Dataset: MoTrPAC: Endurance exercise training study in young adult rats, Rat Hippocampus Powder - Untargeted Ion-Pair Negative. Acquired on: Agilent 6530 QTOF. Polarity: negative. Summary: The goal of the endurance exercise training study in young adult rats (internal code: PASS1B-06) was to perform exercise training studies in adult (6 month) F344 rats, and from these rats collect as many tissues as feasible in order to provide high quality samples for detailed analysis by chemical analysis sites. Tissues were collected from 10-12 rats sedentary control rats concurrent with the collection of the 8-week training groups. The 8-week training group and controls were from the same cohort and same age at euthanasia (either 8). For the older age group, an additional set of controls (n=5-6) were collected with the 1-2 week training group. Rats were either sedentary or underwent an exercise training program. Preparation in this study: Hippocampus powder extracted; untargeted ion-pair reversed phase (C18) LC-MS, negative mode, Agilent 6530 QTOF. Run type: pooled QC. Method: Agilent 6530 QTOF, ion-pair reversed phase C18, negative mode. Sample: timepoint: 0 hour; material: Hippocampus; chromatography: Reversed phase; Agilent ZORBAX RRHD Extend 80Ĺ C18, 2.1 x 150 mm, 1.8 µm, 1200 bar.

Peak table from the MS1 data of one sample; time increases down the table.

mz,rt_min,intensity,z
983.936,1.12,2.5e3,-
1188.450,1.12,2.4e3,1
1048.895,1.12,2.4e3,-
1081.420,1.12,2.3e3,2
469.058,1.12,2.2e3,-
254.985,1.12,2.2e3,-
830.044,1.12,2.0e3,-
1041.413,1.12,2.0e3,-
568.043,1.12,1.9e3,-
999.912,1.12,1.6e3,-
1191.014,1.12,1.6e3,-
999.981,1.12,1.6e3,-
895.065,1.12,1.6e3,-
865.069,1.12,1.5e3,-
1189.941,1.13,2.9e3,-
1009.964,1.13,2.4e3,-
897.010,1.13,2.2e3,-
966.957,1.13,2.0e3,-
653.119,1.22,1.6e3,-
278.982,1.23,3.6e3,-
778.136,1.23,2.6e3,-
1061.249,1.23,2.1e3,-
410.127,1.23,2.1e3,-
459.141,1.23,1.8e3,-
794.111,1.23,1.4e3,-
640.211,1.23,1.2e3,-
884.163,1.25,2.7e3,-
125.010,1.25,2.5e3,-
591.090,1.25,1.3e3,-
374.038,1.27,2.6e3,-
726.219,1.28,3.6e3,-
595.147,1.28,3.2e3,-
601.202,1.28,2.3e3,-
466.124,1.28,1.5e3,-
126.004,1.30,3.4e3,-
1073.394,1.30,3.3e3,1
470.134,1.30,1.5e3,-
1158.567,1.30,1.3e3,-
664.214,1.30,8.7e2,-
407.200,1.32,1.5e3,-
669.201,1.32,7.1e2,-
1079.448,1.33,2.3e3,1
539.198,1.33,1.5e3,-
277.059,1.33,1.3e3,-
628.174,1.33,7.3e2,-
116.929,1.33,7.1e2,-
196.030,1.33,6.9e2,-
637.213,1.40,3.1e3,-
758.168,1.40,2.1e3,-
689.209,1.40,1.6e3,-
774.142,1.40,1.2e3,-
1102.314,1.40,1.1e3,-
872.276,1.40,7.5e2,-
1060.271,1.42,3.5e3,1
971.247,1.42,2.9e3,1
1112.265,1.42,2.7e3,1
563.069,1.42,2.5e3,-
1159.243,1.42,2.5e3,-
506.144,1.42,2.5e3,-
835.159,1.42,1.9e3,-
1181.223,1.42,1.8e3,-
1082.249,1.42,1.6e3,-
976.177,1.42,1.6e3,-
1139.177,1.42,1.5e3,-
694.139,1.42,1.4e3,-
617.148,1.42,1.3e3,-
998.157,1.42,1.2e3,-
553.120,1.42,1.1e3,-
941.233,1.42,8.6e2,-
716.118,1.42,7.6e2,-
1062.185,1.42,7.4e2,-
1036.112,1.42,7.3e2,-
1041.205,1.42,6.7e2,-
986.125,1.43,2.9e3,-
925.106,1.43,2.9e3,1
810.164,1.43,2.3e3,-
422.051,1.43,2.3e3,-
1127.143,1.43,2.1e3,-
460.005,1.43,1.6e3,-
982.994,1.43,1.5e3,-
857.139,1.43,1.2e3,-
1126.136,1.43,8.8e2,-
656.125,1.43,7.6e2,-
298.023,1.43,7.3e2,-
1154.310,1.43,6.9e2,-
1150.216,1.43,6.9e2,-
951.182,1.45,3.0e3,-
784.089,1.45,2.7e3,1
1092.201,1.45,2.6e3,1
303.013,1.45,2.4e3,-
1066.124,1.45,2.4e3,1
643.070,1.45,2.2e3,-
883.059,1.45,1.9e3,-
1130.150,1.45,1.3e3,1
669.146,1.45,1.2e3,-
1051.155,1.45,1.1e3,-
943.074,1.45,1.1e3,-
660.097,1.45,1.0e3,-
1134.249,1.45,1.0e3,-
502.052,1.45,9.4e2,-
497.092,1.45,8.2e2,-
627.097,1.47,3.5e3,-
314.029,1.47,3.4e3,-
931.117,1.47,1.8e3,-
806.070,1.47,1.7e3,-
1114.181,1.47,1.3e3,-
173.010,1.47,1.2e3,-
973.164,1.47,1.2e3,-
985.122,1.47,1.1e3,-
1104.076,1.47,1.0e3,-
942.992,1.47,9.9e2,-
1061.014,1.47,9.7e2,-
801.109,1.47,9.4e2,-
332.036,1.47,8.2e2,-
1144.030,1.47,7.6e2,-
1146.123,1.47,6.8e2,-
78.960,1.48,2.8e3,-
1108.173,1.48,1.7e3,1
790.099,1.48,1.4e3,-
1192.173,1.48,1.2e3,1
989.134,1.48,1.0e3,-
985.038,1.48,9.8e2,-
993.229,1.48,8.7e2,-
822.039,1.48,8.4e2,-
832.145,1.48,7.8e2,-
1042.045,1.48,7.3e2,-
1168.108,1.48,7.1e2,-
665.053,1.48,6.7e2,-
1090.103,1.48,6.7e2,-
1088.107,1.50,2.3e3,-
1072.136,1.50,2.0e3,-
623.003,1.50,1.7e3,-
1110.088,1.50,1.3e3,-
826.134,1.50,1.1e3,-
486.080,1.50,1.0e3,-
1106.075,1.50,1.0e3,-
685.116,1.50,9.4e2,-
828.054,1.50,8.8e2,-
1148.035,1.50,8.2e2,-
967.153,1.51,1.9e3,-
1150.115,1.51,1.2e3,-
649.080,1.51,9.0e2,-
1188.076,1.51,7.7e2,-
947.089,1.53,2.0e3,1
1132.066,1.53,9.1e2,-
562.069,1.53,8.3e2,-
848.112,1.53,8.2e2,-
1007.106,1.53,8.1e2,-
952.182,1.53,7.5e2,-
987.033,1.53,6.7e2,-
1030.168,1.55,7.7e2,-
824.039,1.55,7.6e2,-
1122.044,1.55,7.3e2,-
1146.025,1.55,6.8e2,-
868.090,1.55,6.7e2,-
1191.173,1.56,3.0e3,-
585.050,1.56,2.3e3,-
1084.093,1.56,1.1e3,-
969.067,1.56,9.5e2,-
1148.128,1.56,8.4e2,-
742.040,1.58,2.0e3,-
601.021,1.58,1.8e3,-
889.071,1.58,1.6e3,-
239.937,1.58,1.6e3,-
901.027,1.58,1.2e3,-
1094.123,1.58,9.3e2,-
1171.189,1.58,7.6e2,-
1047.058,1.58,6.6e2,-
1008.108,1.60,2.6e3,-
1030.089,1.60,1.7e3,-
1165.097,1.60,1.6e3,1
1052.071,1.60,1.0e3,-
960.963,1.60,8.4e2,-
1064.024,1.60,7.6e2,-
444.032,1.61,3.0e3,-
1149.126,1.61,2.7e3,-
726.070,1.61,2.6e3,1
1171.108,1.61,1.7e3,1
1193.094,1.61,1.1e3,-
921.011,1.61,8.1e2,-
1128.058,1.61,8.0e2,-
985.045,1.61,7.6e2,-
1086.089,1.61,7.3e2,-
1128.140,1.61,7.1e2,-
867.089,1.63,2.7e3,-
1046.058,1.63,2.5e3,-
905.041,1.63,2.1e3,-
1024.077,1.63,2.1e3,-
1187.077,1.63,2.0e3,-
1068.040,1.63,1.6e3,-
466.014,1.63,1.4e3,-
911.053,1.63,1.1e3,-
1062.027,1.63,1.1e3,-
1126.056,1.63,1.1e3,-
770.034,1.63,1.1e3,-
923.010,1.63,9.7e2,-
949.003,1.63,9.6e2,-
781.990,1.63,9.5e2,-
1003.011,1.63,9.3e2,-
1105.992,1.63,7.9e2,-
1086.013,1.63,7.6e2,-
748.053,1.65,1.8e3,-
764.022,1.65,1.7e3,-
927.024,1.65,1.6e3,-
607.033,1.65,1.4e3,-
786.003,1.65,1.1e3,-
1084.014,1.65,9.2e2,-
629.016,1.65,8.7e2,-
542.004,1.65,7.4e2,-
1107.993,1.65,6.6e2,-
982.020,1.66,1.3e3,-
1090.019,1.66,1.2e3,-
1040.037,1.66,1.1e3,-
953.099,1.66,1.0e3,-
481.987,1.66,1.0e3,-
779.992,1.66,9.4e2,-
644.988,1.66,8.8e2,-
1074.057,1.66,8.2e2,-
1101.982,1.66,6.7e2,-
964.970,1.68,8.3e2,-
1187.992,1.68,7.7e2,-
801.976,1.68,7.0e2,-
955.974,1.68,6.7e2,-
1004.924,1.70,7.1e2,-
111.021,1.75,1.7e3,-
375.135,1.76,8.5e2,-
233.022,1.78,1.3e3,-
145.063,1.78,8.0e2,-
148.045,1.80,1.7e3,-
1038.933,1.80,1.6e3,1
319.077,1.80,9.3e2,-
114.935,1.80,7.8e2,-
570.013,1.80,6.9e2,-
477.068,1.80,6.8e2,-
230.047,1.81,1.1e3,-
955.969,1.81,1.0e3,-
646.001,1.83,9.9e2,-
563.997,1.83,7.8e2,-
130.945,1.85,2.0e3,-
141.017,1.85,1.3e3,-
99.927,1.85,1.1e3,-
143.992,1.86,7.9e2,-
640.978,1.86,6.6e2,-
158.940,1.88,8.3e2,-
736.943,1.88,7.2e2,-
957.973,1.90,8.3e2,-
754.943,1.91,7.1e2,-
572.954,1.93,6.8e2,-
620.999,1.95,8.4e2,-
556.971,1.96,1.4e3,-
586.998,1.98,8.9e2,-
654.961,2.00,8.5e2,-
220.009,2.00,8.1e2,-
561.007,2.00,7.7e2,-
574.952,2.00,7.1e2,-
135.032,2.01,2.1e3,-
638.976,2.01,1.1e3,-
397.006,2.01,1.1e3,-
117.929,2.01,8.9e2,-
293.052,2.01,8.0e2,-
688.938,2.03,8.4e2,-
714.959,2.03,7.1e2,-
606.936,2.05,1.1e3,-
234.956,2.05,1.0e3,-
490.965,2.05,9.6e2,-
1052.943,2.05,9.3e2,-
1062.019,2.05,8.7e2,-
496.981,2.05,8.6e2,-
720.976,2.05,7.6e2,-
572.963,2.05,7.2e2,-
479.007,2.06,8.7e2,-
216.855,2.08,1.1e3,-
538.998,2.08,8.8e2,-
545.016,2.10,8.5e2,-
250.952,2.16,1.6e3,-
180.067,2.16,1.2e3,-
130.944,2.18,2.5e3,-
480.202,2.18,1.3e3,-
536.204,2.18,9.2e2,-
236.004,2.18,7.9e2,-
486.221,2.20,1.5e3,-
459.122,2.20,1.4e3,-
491.132,2.20,1.2e3,-
612.192,2.20,1.2e3,-
733.245,2.20,7.6e2,-
130.088,2.21,9.1e2,-
639.298,2.21,7.0e2,-
770.185,2.23,1.1e3,-
568.225,2.23,8.3e2,-
1113.185,2.23,8.2e2,-
409.128,2.23,8.1e2,-
325.041,2.25,9.1e2,-
141.017,2.26,9.1e2,-
1079.940,2.26,7.3e2,-
216.854,2.26,6.8e2,-
955.973,2.28,6.7e2,-
628.043,2.30,1.7e3,-
610.066,2.30,1.1e3,-
552.060,2.30,1.0e3,-
534.077,2.31,1.6e3,-
576.114,2.31,1.4e3,-
546.042,2.31,1.4e3,-
659.134,2.31,8.9e2,-
681.140,2.31,8.8e2,-
612.043,2.31,7.9e2,-
447.172,2.33,1.5e3,-
699.116,2.33,1.1e3,-
781.110,2.33,1.0e3,-
705.133,2.33,9.7e2,-
528.068,2.33,9.1e2,-
470.058,2.33,7.4e2,-
472.125,2.35,1.8e3,-
605.159,2.35,1.5e3,-
244.066,2.35,1.4e3,-
796.256,2.35,1.2e3,-
674.138,2.35,9.9e2,-
725.176,2.35,9.7e2,-
707.202,2.35,7.8e2,-
600.250,2.36,2.3e3,-
555.235,2.36,1.9e3,1
380.176,2.36,1.8e3,-
607.293,2.36,1.5e3,-
637.237,2.36,1.5e3,-
676.234,2.36,1.4e3,-
560.152,2.36,1.3e3,-
572.101,2.36,1.3e3,-
736.377,2.36,1.3e3,-
559.167,2.36,1.3e3,-
665.155,2.36,1.2e3,-
359.150,2.36,1.2e3,-
623.130,2.36,1.2e3,-
765.278,2.36,1.2e3,-
849.349,2.36,1.2e3,-
742.395,2.36,1.1e3,-
753.327,2.36,1.1e3,-
701.095,2.36,1.1e3,-
855.368,2.36,1.0e3,-
719.258,2.36,1.0e3,-
611.176,2.36,9.0e2,-
576.159,2.36,8.6e2,-
452.083,2.36,8.2e2,-
824.399,2.36,8.0e2,-
578.119,2.36,7.8e2,-
829.209,2.36,7.3e2,-
561.171,2.38,3.6e3,-
702.292,2.38,2.8e3,-
589.320,2.38,2.8e3,-
583.300,2.38,2.7e3,-
523.156,2.38,2.7e3,-
512.226,2.38,2.6e3,-
518.246,2.38,2.5e3,-
714.247,2.38,2.4e3,1
643.174,2.38,2.3e3,-
289.184,2.38,2.2e3,-
720.268,2.38,2.1e3,-
442.262,2.38,1.9e3,-
594.230,2.38,1.8e3,1
595.337,2.38,1.8e3,-
567.191,2.38,1.6e3,-
530.197,2.38,1.6e3,-
441.153,2.38,1.5e3,-
649.192,2.38,1.4e3,-
612.203,2.38,1.4e3,-
601.270,2.38,1.4e3,-
708.313,2.38,1.4e3,-
524.265,2.38,1.3e3,-
784.294,2.38,1.3e3,-
802.264,2.38,1.3e3,-
878.248,2.38,1.3e3,-
776.207,2.38,1.1e3,-
617.113,2.38,1.1e3,-
560.146,2.38,1.1e3,-
110.025,2.38,1.1e3,-
621.129,2.38,9.6e2,-
648.180,2.38,9.3e2,-
682.253,2.38,9.3e2,-
459.129,2.38,8.8e2,-
852.184,2.38,8.7e2,-
982.030,2.38,8.7e2,-
583.154,2.38,8.7e2,-
448.193,2.38,8.6e2,-
980.292,2.38,7.4e2,-
430.223,2.40,3.4e3,-
512.081,2.40,2.5e3,-
625.201,2.40,2.5e3,1
696.275,2.40,2.4e3,1
541.130,2.40,2.1e3,-
665.303,2.40,2.1e3,-
558.163,2.40,2.0e3,-
402.159,2.40,1.9e3,-
563.166,2.40,1.7e3,-
543.199,2.40,1.5e3,-
565.185,2.40,1.3e3,-
724.275,2.40,1.2e3,-
778.279,2.40,1.2e3,-
722.263,2.40,1.2e3,-
645.168,2.40,1.1e3,1
677.339,2.40,1.1e3,-
949.327,2.40,1.1e3,-
591.115,2.40,1.0e3,-
